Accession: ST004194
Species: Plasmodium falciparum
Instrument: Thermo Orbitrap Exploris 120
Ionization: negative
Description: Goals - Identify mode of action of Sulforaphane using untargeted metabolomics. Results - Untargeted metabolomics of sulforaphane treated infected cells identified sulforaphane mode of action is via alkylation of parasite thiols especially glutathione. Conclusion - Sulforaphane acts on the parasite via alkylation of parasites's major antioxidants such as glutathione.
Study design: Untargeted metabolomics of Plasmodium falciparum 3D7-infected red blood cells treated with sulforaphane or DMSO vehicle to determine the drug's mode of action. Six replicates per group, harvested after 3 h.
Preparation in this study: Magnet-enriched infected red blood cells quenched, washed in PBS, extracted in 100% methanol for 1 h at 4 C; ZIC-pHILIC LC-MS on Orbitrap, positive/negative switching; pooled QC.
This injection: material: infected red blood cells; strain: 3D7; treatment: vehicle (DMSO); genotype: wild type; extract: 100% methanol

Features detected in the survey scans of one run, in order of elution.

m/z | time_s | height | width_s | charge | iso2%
114.936 | 8 | 4.3e5 | 12 | - | -
165.041 | 13 | 2.2e5 | 18 | - | -
106.944 | 14 | 3.0e5 | 4 | - | -
114.936 | 31 | 2.5e5 | 7 | - | -
106.944 | 42 | 9.0e4 | 6 | - | -
114.936 | 47 | 2.6e5 | 5 | - | -
114.936 | 52 | 2.7e5 | 10 | - | -
116.929 | 53 | 4.3e5 | 118 | - | -
114.936 | 64 | 2.7e5 | 16 | - | -
93.021 | 70 | 7.1e4 | 83 | - | -
94.981 | 80 | 4.7e5 | 49 | - | -
114.936 | 80 | 2.4e5 | 10 | - | -
114.936 | 86 | 2.5e5 | 5 | - | -
114.936 | 91 | 2.4e5 | 6 | - | -
114.936 | 111 | 2.5e5 | 11 | - | -
198.954 | 111 | 8.7e4 | 75 | - | -
114.936 | 118 | 2.2e5 | 6 | - | -
94.981 | 122 | 6.9e5 | 41 | - | -
114.936 | 123 | 2.3e5 | 10 | - | -
194.906 | 133 | 6.7e4 | 28 | - | -
85.949 | 134 | 5.4e5 | 4 | - | -
83.058 | 134 | 4.7e5 | 3 | - | -
86.061 | 134 | 2.2e5 | 4 | - | -
663.426 | 134 | 1.9e5 | 6 | 1 | -
677.443 | 134 | 1.5e5 | 7 | 1 | -
691.458 | 135 | 8.2e4 | 7 | - | -
88.615 | 135 | 7.2e4 | 7 | - | -
85.725 | 137 | 5.9e5 | 5 | - | -
357.141 | 137 | 2.9e5 | 11 | - | -
745.546 | 137 | 1.1e5 | 6 | - | -
874.462 | 137 | 9.4e4 | 8 | - | -
307.212 | 137 | 8.3e4 | 17 | - | -
342.134 | 137 | 6.5e4 | 11 | - | -
791.488 | 138 | 3.3e5 | 10 | - | -
757.504 | 138 | 2.5e5 | 11 | - | -
820.522 | 138 | 2.3e5 | 11 | - | -
785.536 | 138 | 1.7e5 | 5 | - | -
125.900 | 138 | 1.2e5 | 37 | - | -
741.472 | 138 | 7.4e4 | 8 | - | -
475.265 | 138 | 7.0e4 | 7 | - | -
